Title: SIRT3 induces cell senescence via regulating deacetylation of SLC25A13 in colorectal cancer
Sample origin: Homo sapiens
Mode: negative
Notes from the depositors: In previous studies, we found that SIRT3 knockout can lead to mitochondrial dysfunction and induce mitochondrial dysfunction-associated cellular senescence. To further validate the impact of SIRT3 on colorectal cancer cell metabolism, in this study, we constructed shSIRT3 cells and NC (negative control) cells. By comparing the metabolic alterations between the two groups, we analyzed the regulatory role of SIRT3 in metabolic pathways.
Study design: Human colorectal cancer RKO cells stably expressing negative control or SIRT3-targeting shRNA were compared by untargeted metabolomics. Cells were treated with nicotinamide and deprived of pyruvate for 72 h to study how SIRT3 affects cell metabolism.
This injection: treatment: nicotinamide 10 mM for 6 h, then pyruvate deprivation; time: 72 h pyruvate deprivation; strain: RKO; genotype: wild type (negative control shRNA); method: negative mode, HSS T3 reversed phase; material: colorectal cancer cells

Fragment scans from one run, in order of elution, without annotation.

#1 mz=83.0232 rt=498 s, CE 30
57.0327 / 16
66.9574 / 26
83.0232 / 1000

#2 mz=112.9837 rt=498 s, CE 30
58.0279 / 20
68.9939 / 1000
69.0327 / 148
70.0280 / 18
71.0120 / 20
71.0232 / 66
72.0072 / 44
72.9911 / 53
85.0275 / 121
86.0228 / 93
96.0072 / 154
101.9760 / 12
112.9838 / 68

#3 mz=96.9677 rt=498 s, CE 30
78.9572 / 1000
96.9678 / 178

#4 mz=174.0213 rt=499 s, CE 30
57.0329 / 28
59.0121 / 29
71.0484 / 102
72.9735 / 29
84.0436 / 1000
85.0469 / 37
112.0831 / 20
113.0589 / 63
115.0384 / 24
130.0313 / 167
132.0107 / 17
146.9593 / 103
148.0496 / 12
174.0211 / 198

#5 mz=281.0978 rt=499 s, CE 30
61.9866 / 1000
72.0070 / 21
128.0334 / 74
130.0859 / 27
133.0140 / 35
150.0153 / 69
150.0402 / 860
152.0310 / 20
166.0761 / 22
212.0176 / 18
214.0281 / 16
218.1011 / 23
222.9671 / 17
235.1050 / 35
237.1216 / 188
238.1249 / 17
263.0999 / 332
264.1051 / 29

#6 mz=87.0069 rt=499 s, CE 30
55.0609 / 19
59.0120 / 84
60.0068 / 20
87.0069 / 1000

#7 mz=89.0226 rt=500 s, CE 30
59.0121 / 13
60.9912 / 45
71.0120 / 31
87.0069 / 30
89.0225 / 1000

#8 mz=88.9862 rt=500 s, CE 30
59.0119 / 480
60.9914 / 1000
68.8835 / 453
71.0120 / 817
87.0068 / 407
88.9861 / 547

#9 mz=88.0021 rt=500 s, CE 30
59.0119 / 670
60.9914 / 948
71.0121 / 1000
88.0022 / 816

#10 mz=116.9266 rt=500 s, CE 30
59.0121 / 57
71.0485 / 31
72.0072 / 33
73.0277 / 528
74.0228 / 57
74.0310 / 16
87.0434 / 28
90.0078 / 16
99.0070 / 44
99.9239 / 155
100.9239 / 16
116.9266 / 1000

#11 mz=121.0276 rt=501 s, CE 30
61.9865 / 11
65.9966 / 9
66.0330 / 10
67.0282 / 8
79.0282 / 16
82.0152 / 10
93.0326 / 9
94.0279 / 166
95.0230 / 11
108.0197 / 15
121.0276 / 1000

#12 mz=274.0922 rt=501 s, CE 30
82.0280 / 432
83.0313 / 15
94.0280 / 15
99.0068 / 14
138.0542 / 1000
139.0577 / 55
145.0600 / 19
160.0597 / 15
274.0919 / 54

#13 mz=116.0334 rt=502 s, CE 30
59.0121 / 78
71.0484 / 41
72.0437 / 38
73.0277 / 1000
74.0229 / 83
87.0433 / 23
88.0386 / 36
89.0127 / 29
90.0079 / 26
98.0230 / 53
99.0069 / 98
99.9239 / 296
116.0335 / 119

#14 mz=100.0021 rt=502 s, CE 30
55.0172 / 18
57.0329 / 332
58.0279 / 28
59.0119 / 88
71.0119 / 51
72.9913 / 817
73.0278 / 185
100.0021 / 1000

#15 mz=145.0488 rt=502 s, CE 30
81.0327 / 98
83.0484 / 1000
84.0516 / 65
101.0589 / 917
102.0330 / 49
102.0621 / 70
118.0389 / 27
127.0381 / 45
145.0487 / 420

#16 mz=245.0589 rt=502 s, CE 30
61.9866 / 38
72.0434 / 38
74.0051 / 157
85.0274 / 43
85.0389 / 55
86.9890 / 32
87.0545 / 46
87.9969 / 161
89.0048 / 121
97.0389 / 118
100.0208 / 266
101.0589 / 56
109.0390 / 310
113.0701 / 914
116.0699 / 146
124.0749 / 136
125.0702 / 39
128.0158 / 145
128.0334 / 27
129.0171 / 163
129.1017 / 52
130.0854 / 140
140.0701 / 39
143.0266 / 121
157.0601 / 1000
158.0638 / 89
167.0808 / 941
168.0850 / 31
174.0370 / 36
183.1133 / 28
198.9679 / 26
200.9835 / 257
201.0684 / 153
211.1237 / 27
227.1028 / 36
245.0598 / 366

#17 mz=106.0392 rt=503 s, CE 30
64.0049 / 44
64.0175 / 123
65.0127 / 307
65.9968 / 171
79.0283 / 11
87.9235 / 9
106.0392 / 1000

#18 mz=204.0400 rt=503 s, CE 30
117.0518 / 11
118.0392 / 109
160.0499 / 1000
161.0536 / 61
204.0397 / 65

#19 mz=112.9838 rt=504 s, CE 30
58.0281 / 12
68.9939 / 1000
69.0328 / 108
71.0232 / 24
72.0072 / 20
72.9909 / 11
85.0276 / 69
86.0227 / 42
96.0073 / 86
112.9839 / 70

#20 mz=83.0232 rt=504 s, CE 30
66.9574 / 19
67.9997 / 5
68.9954 / 13
81.0327 / 20
83.0232 / 1000

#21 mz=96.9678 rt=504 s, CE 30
78.9572 / 1000
96.9678 / 180

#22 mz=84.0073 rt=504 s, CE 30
55.0172 / 221
57.9916 / 1000
59.0135 / 138
68.9544 / 389

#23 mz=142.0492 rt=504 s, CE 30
60.0631 / 36
71.0115 / 54
75.0068 / 55
99.0431 / 94
99.0797 / 66
100.0383 / 42
114.0540 / 90
133.9096 / 43
142.0489 / 1000

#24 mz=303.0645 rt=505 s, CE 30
74.0229 / 411
89.0048 / 463
97.0388 / 11
109.0387 / 152
123.0544 / 43
124.0385 / 29
125.0339 / 26
125.0703 / 45
127.0857 / 67
128.0155 / 11
128.0332 / 12
130.0490 / 47
137.0338 / 235
139.0498 / 11
151.0495 / 65
153.0652 / 194
167.0446 / 11
169.0598 / 53
171.0757 / 504
172.0790 / 17
181.0607 / 11
184.0426 / 27
195.0395 / 1000
195.0759 / 59
196.0434 / 56
197.0553 / 183
207.0766 / 14
215.0657 / 92
225.0876 / 11
239.0663 / 151
285.0541 / 256
286.0575 / 14
303.0636 / 70

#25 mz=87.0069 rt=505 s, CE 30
63.5562 / 23
69.2891 / 138
71.7374 / 23
74.0902 / 26
87.0069 / 1000

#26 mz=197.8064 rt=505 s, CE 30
74.0229 / 27
100.0020 / 13
103.9184 / 40
122.8923 / 15
137.0951 / 11
141.9110 / 30
155.1058 / 12
160.8403 / 314
162.8373 / 799
163.8376 / 21
169.9063 / 12
197.8064 / 1000

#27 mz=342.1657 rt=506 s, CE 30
58.0283 / 54
61.9866 / 40
114.0542 / 1000
115.0577 / 39
125.8717 / 43
126.0542 / 19
138.0541 / 77
146.0438 / 11
153.1013 / 11
155.0808 / 20
157.8613 / 22
160.8403 / 112
168.0648 / 286
179.0331 / 20
197.0918 / 65
209.0921 / 11
213.1231 / 41
226.1548 / 125
227.1023 / 153
268.1657 / 91
306.9908 / 12
312.1564 / 47
324.1553 / 21
342.1657 / 421

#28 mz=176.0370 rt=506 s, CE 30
57.0328 / 13
70.0280 / 34
82.0280 / 12
84.0436 / 371
98.0229 / 1000
99.0258 / 26
128.0334 / 935
129.0369 / 42
132.0471 / 53
176.0369 / 714

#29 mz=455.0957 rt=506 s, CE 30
78.9572 / 471
96.9677 / 1000
138.9783 / 46
198.9997 / 167
212.0816 / 32
213.0155 / 147
241.0717 / 64
255.0875 / 96
455.0956 / 346

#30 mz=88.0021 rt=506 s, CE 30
59.0121 / 851
60.9914 / 835
66.9760 / 117
71.0121 / 1000
83.0965 / 112
88.0021 / 786

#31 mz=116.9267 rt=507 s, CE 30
59.0120 / 29
71.0484 / 129
72.0073 / 21
73.0277 / 433
74.0229 / 47
74.0310 / 15
90.0079 / 16
99.0069 / 39
99.9239 / 137
100.9241 / 16
116.9266 / 1000

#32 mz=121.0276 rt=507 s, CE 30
61.9864 / 9
65.9967 / 12
66.0331 / 14
67.0282 / 11
79.0283 / 17
82.0153 / 13
93.0324 / 10
94.0280 / 149
95.0231 / 9
108.0197 / 12
121.0276 / 1000

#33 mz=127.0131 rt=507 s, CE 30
82.0278 / 385
83.0483 / 80
84.0435 / 99
85.0277 / 52
85.0388 / 294
86.0228 / 182
98.0228 / 102
99.0070 / 50
100.0383 / 66
110.0229 / 52
127.0131 / 1000

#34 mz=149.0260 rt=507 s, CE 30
57.0327 / 41
60.9676 / 28
68.0158 / 91
68.0199 / 160
72.9915 / 23
101.0225 / 307
121.0272 / 61
123.0185 / 36
134.0226 / 25
149.0257 / 1000

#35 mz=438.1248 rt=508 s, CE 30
61.9866 / 1000
78.9573 / 11

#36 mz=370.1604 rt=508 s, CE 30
78.9572 / 23
84.0435 / 16
96.9676 / 14
102.0541 / 122
127.0493 / 20
128.0334 / 1000
129.0373 / 36
140.0698 / 88
146.0440 / 247
179.1173 / 17
180.1015 / 28
197.1280 / 67
222.1234 / 40
223.1073 / 170
224.1107 / 16
240.1344 / 21
241.1179 / 470
242.1213 / 43
282.1814 / 13
326.1706 / 69
370.1602 / 660

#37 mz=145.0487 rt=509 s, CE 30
59.0119 / 43
65.9968 / 37
71.0280 / 35
71.0319 / 35
74.0228 / 39
75.0131 / 28
77.0129 / 30
81.0327 / 39
83.0484 / 819
99.0795 / 67
101.0589 / 1000
102.0177 / 35
102.0329 / 176
102.0542 / 42
102.0619 / 67
115.1545 / 28
118.0281 / 33
118.0391 / 251
119.0232 / 74
127.0383 / 49
145.0487 / 603

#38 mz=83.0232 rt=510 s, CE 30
66.9573 / 14
67.9998 / 5
83.0232 / 1000

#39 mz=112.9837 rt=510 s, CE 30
58.0279 / 14
68.9939 / 1000
69.0328 / 86
71.0232 / 49
72.0071 / 37
85.0277 / 73
86.0229 / 54
96.0072 / 67
112.9836 / 74

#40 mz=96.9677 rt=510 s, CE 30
78.9572 / 1000
96.9678 / 185
